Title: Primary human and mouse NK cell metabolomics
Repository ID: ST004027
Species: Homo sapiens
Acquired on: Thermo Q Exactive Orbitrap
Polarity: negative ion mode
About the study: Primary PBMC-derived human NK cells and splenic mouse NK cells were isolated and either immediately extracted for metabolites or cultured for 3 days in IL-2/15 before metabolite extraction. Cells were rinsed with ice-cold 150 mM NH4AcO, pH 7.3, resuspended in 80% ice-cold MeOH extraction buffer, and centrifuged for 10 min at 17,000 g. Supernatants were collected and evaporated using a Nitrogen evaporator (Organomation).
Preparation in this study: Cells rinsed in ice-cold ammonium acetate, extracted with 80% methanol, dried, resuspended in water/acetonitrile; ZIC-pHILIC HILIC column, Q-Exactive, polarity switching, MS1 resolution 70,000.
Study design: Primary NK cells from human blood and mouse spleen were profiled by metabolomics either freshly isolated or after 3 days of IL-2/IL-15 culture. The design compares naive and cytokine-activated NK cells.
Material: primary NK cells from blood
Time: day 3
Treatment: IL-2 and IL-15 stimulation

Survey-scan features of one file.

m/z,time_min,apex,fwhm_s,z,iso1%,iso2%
156.028,8.18,5.2e4,26,-,-,-
272.053,8.18,5.0e4,13,-,-,-
283.103,8.18,4.7e4,13,-,-,-
423.027,8.18,4.2e4,16,-,-,-
214.959,8.18,4.0e4,16,-,-,-
207.954,8.18,3.6e4,13,-,-,-
343.089,8.18,3.4e4,13,-,-,-
468.126,8.18,3.0e4,13,-,-,-
118.950,8.18,2.4e4,16,-,-,-
143.958,8.18,2.3e4,13,-,-,-
424.137,8.18,2.1e4,19,-,-,-
309.030,8.24,1.8e5,13,-,-,-
172.008,8.24,9.2e4,26,-,-,-
194.003,8.24,6.3e4,13,-,-,-
187.986,8.24,6.0e4,13,-,-,-
474.143,8.24,4.5e4,19,-,-,-
186.039,8.24,4.3e4,13,-,-,-
301.964,8.24,3.2e4,16,-,-,-
187.023,8.24,2.5e4,19,-,-,-
102.018,8.24,1.6e4,19,-,-,-
495.142,8.29,1.9e5,9,-,-,-
134.893,8.29,3.3e4,42,-,-,-
260.022,8.29,3.0e4,29,-,-,-
185.153,8.29,1.5e4,35,-,-,-
352.995,8.34,1.8e5,13,-,-,-
200.055,8.34,1.2e5,16,-,-,-
70.028,8.34,1.2e5,9,-,-,-
354.992,8.34,1.0e5,13,-,-,-
886.300,8.34,4.7e4,13,-,-,-
306.048,8.34,4.4e4,16,-,-,-
296.036,8.34,3.3e4,13,-,-,-
550.159,8.40,1.9e5,16,1,18,-
864.319,8.40,8.0e4,16,-,-,-
671.210,8.40,6.6e4,13,-,-,-
243.097,8.40,4.5e4,13,-,-,-
192.987,8.40,4.1e4,13,-,-,-
96.044,8.40,3.4e4,13,-,-,-
143.070,8.40,3.0e4,439,-,-,-
221.065,8.40,2.8e4,29,-,-,-
382.079,8.40,2.5e4,13,-,-,-
103.997,8.40,2.4e4,52,-,-,-
187.060,8.40,2.0e4,106,-,-,-
138.054,8.40,2.0e4,76,-,-,-
288.048,8.40,1.9e4,13,-,-,-
398.081,8.40,1.8e4,16,-,-,-
269.247,8.40,1.5e4,29,-,-,-
167.052,8.40,1.4e4,32,-,-,-
113.023,8.45,2.3e5,22,-,-,-
75.696,8.45,2.3e5,13,-,-,-
262.092,8.45,2.1e5,16,-,-,-
154.049,8.45,1.7e5,19,-,-,-
184.060,8.45,1.6e5,19,-,-,-
486.191,8.45,1.5e5,19,1,16,-
495.191,8.45,1.5e5,19,1,21,-
203.066,8.45,1.5e5,16,-,-,-
304.102,8.45,1.4e5,19,-,-,-
100.039,8.45,1.3e5,19,-,-,-
185.055,8.45,1.2e5,13,-,-,-
172.060,8.45,1.2e5,19,-,-,-
110.023,8.45,1.1e5,19,-,-,-
717.230,8.45,1.1e5,13,-,-,-
383.129,8.45,1.0e5,19,-,-,-
551.210,8.45,1.0e5,19,-,-,-
875.248,8.45,9.1e4,13,-,-,-
86.023,8.45,8.5e4,22,-,-,-
85.031,8.45,8.4e4,16,-,-,-
510.227,8.45,8.1e4,16,-,-,-
292.102,8.45,7.7e4,16,-,-,-
465.137,8.45,7.6e4,16,-,-,-
94.028,8.45,7.6e4,19,-,-,-
214.070,8.45,7.5e4,19,-,-,-
157.012,8.45,7.1e4,22,-,-,-
487.097,8.45,6.4e4,13,-,-,-
84.044,8.45,6.3e4,19,-,-,-
136.039,8.45,5.6e4,19,-,-,-
75.695,8.45,5.6e4,13,-,-,-
719.200,8.45,5.5e4,13,-,-,-
438.100,8.45,5.3e4,19,-,-,-
122.023,8.45,5.2e4,22,-,-,-
362.093,8.45,5.1e4,19,-,-,-
366.119,8.45,4.8e4,19,-,-,-
244.081,8.45,4.8e4,16,-,-,-
578.253,8.45,4.2e4,16,-,-,-
140.034,8.45,3.7e4,22,-,-,-
141.065,8.45,3.5e4,22,-,-,-
507.184,8.45,3.2e4,13,-,-,-
126.054,8.45,3.1e4,45,-,-,-
527.183,8.45,2.8e4,13,-,-,-
396.080,8.45,2.8e4,16,-,-,-
178.070,8.45,2.7e4,19,-,-,-
401.139,8.45,2.5e4,16,-,-,-
378.071,8.45,2.5e4,13,-,-,-
132.866,8.45,2.4e4,29,-,-,-
509.157,8.45,2.3e4,13,-,-,-
196.060,8.45,2.1e4,13,-,-,-
173.080,8.45,1.9e4,180,-,-,-
152.070,8.45,1.9e4,83,-,-,-
400.101,8.45,1.7e4,13,-,-,-
150.054,8.45,1.6e4,23,-,-,-
242.063,8.51,2.1e5,19,-,-,-
429.055,8.51,1.6e5,13,-,-,-
487.175,8.51,1.2e5,19,1,21,-
725.218,8.51,8.7e4,19,1,29,-
688.242,8.51,6.8e4,13,-,-,-
641.178,8.51,4.6e4,19,-,-,-
122.021,8.51,4.4e4,22,-,-,-
480.136,8.51,4.2e4,16,-,-,-
258.028,8.51,3.4e4,13,-,-,-
202.944,8.51,3.3e4,16,-,-,-
444.096,8.51,3.2e4,19,-,-,-
212.052,8.51,3.0e4,19,-,-,-
182.029,8.51,2.8e4,16,-,-,-
134.021,8.51,2.7e4,19,-,-,-
669.186,8.51,2.6e4,13,-,-,-
146.026,8.51,2.0e4,13,-,-,-
158.125,8.51,1.9e4,194,-,-,-
125.899,8.51,1.8e4,124,-,-,-
785.227,8.51,1.8e4,13,-,-,-
528.171,8.51,1.4e4,23,-,-,-
78.965,8.51,1.3e4,32,-,-,-
261.027,8.56,8.2e4,16,-,-,-
198.999,8.56,4.3e4,64,-,-,-
522.073,8.56,2.7e4,19,-,-,-
170.080,8.56,1.9e4,147,-,-,-
80.010,8.56,1.2e4,29,-,-,-
510.120,8.61,1.6e5,13,-,-,-
229.081,8.61,1.2e5,13,-,-,-
122.006,8.61,6.4e4,13,-,-,-
171.039,8.61,6.1e4,20,-,-,-
117.995,8.61,6.0e4,13,-,-,-
103.038,8.61,5.8e4,16,-,-,-
448.110,8.61,4.0e4,13,-,-,-
250.945,8.61,3.7e4,13,-,-,-
496.115,8.61,2.5e4,20,-,-,-
295.065,8.66,1.2e5,13,-,-,-
251.002,8.66,1.2e5,13,-,-,-
159.028,8.66,7.4e4,23,-,-,-
261.037,8.66,6.9e4,16,-,-,-
434.999,8.66,6.1e4,13,-,-,-
232.923,8.66,5.9e4,13,-,-,-
303.034,8.66,5.7e4,13,-,-,-
294.992,8.66,2.1e4,17,-,-,-
117.927,8.66,1.8e4,64,-,-,-
172.991,8.66,1.7e4,20,-,-,-
155.081,8.66,1.3e4,58,-,-,-
121.039,8.66,1.2e4,20,-,-,-
853.047,8.72,2.0e5,13,-,-,-
469.983,8.72,1.9e5,13,-,-,-
194.904,8.72,1.7e5,30,-,-,-
487.980,8.72,8.1e4,13,-,-,-
265.146,8.72,7.5e4,27,-,-,-
290.966,8.72,7.1e4,13,-,-,-
637.106,8.72,5.1e4,13,-,-,-
78.955,8.72,5.0e4,24,-,-,-
312.935,8.72,4.7e4,13,-,-,-
229.997,8.72,4.3e4,33,-,-,-
158.923,8.72,3.9e4,13,-,-,-
106.505,8.72,3.8e4,13,-,-,-
525.978,8.72,3.2e4,17,-,-,-
311.167,8.72,3.0e4,21,-,-,-
136.990,8.72,2.9e4,36,-,-,-
272.882,8.72,2.8e4,24,-,-,-
325.183,8.72,2.4e4,37,-,-,-
208.096,8.72,1.8e4,439,-,-,-
201.036,8.77,1.9e5,14,-,-,-
290.098,8.77,1.7e5,14,-,-,-
204.050,8.77,1.7e5,14,-,-,-
233.076,8.77,1.4e5,24,-,-,-
360.009,8.77,1.4e5,17,-,-,-
215.031,8.77,1.2e5,17,-,-,-
611.003,8.77,1.1e5,10,-,-,-
125.023,8.77,9.9e4,20,-,-,-
239.032,8.77,9.6e4,14,-,-,-
438.982,8.77,7.1e4,14,-,-,-
228.047,8.77,7.0e4,14,-,-,-
141.017,8.77,5.9e4,14,-,-,-
266.087,8.77,4.8e4,17,-,-,-
278.980,8.77,4.5e4,14,-,-,-
454.568,8.77,4.4e4,14,-,-,-
190.034,8.77,3.7e4,41,-,-,-
195.904,8.77,3.0e4,27,-,-,-
215.054,8.77,2.5e4,66,-,-,-
229.070,8.77,1.7e4,88,-,-,-
267.071,8.77,1.2e4,31,-,-,-
217.070,8.77,1.2e4,58,-,-,-
342.055,8.83,1.9e5,14,-,-,-
260.087,8.83,1.0e5,27,-,-,-
193.034,8.83,9.5e4,17,-,-,-
481.141,8.83,9.3e4,17,-,-,-
160.023,8.83,9.1e4,14,-,-,-
328.059,8.83,7.4e4,14,-,-,-
276.082,8.83,5.8e4,14,-,-,-
752.019,8.83,3.9e4,10,-,-,-
323.076,8.83,3.5e4,14,-,-,-
173.044,8.83,2.8e4,73,-,-,-
296.964,8.83,2.7e4,17,-,-,-
218.987,8.83,2.6e4,14,-,-,-
139.050,8.83,1.7e4,27,-,-,-
213.076,8.83,1.5e4,144,-,-,-
307.113,8.83,1.5e4,27,-,-,-
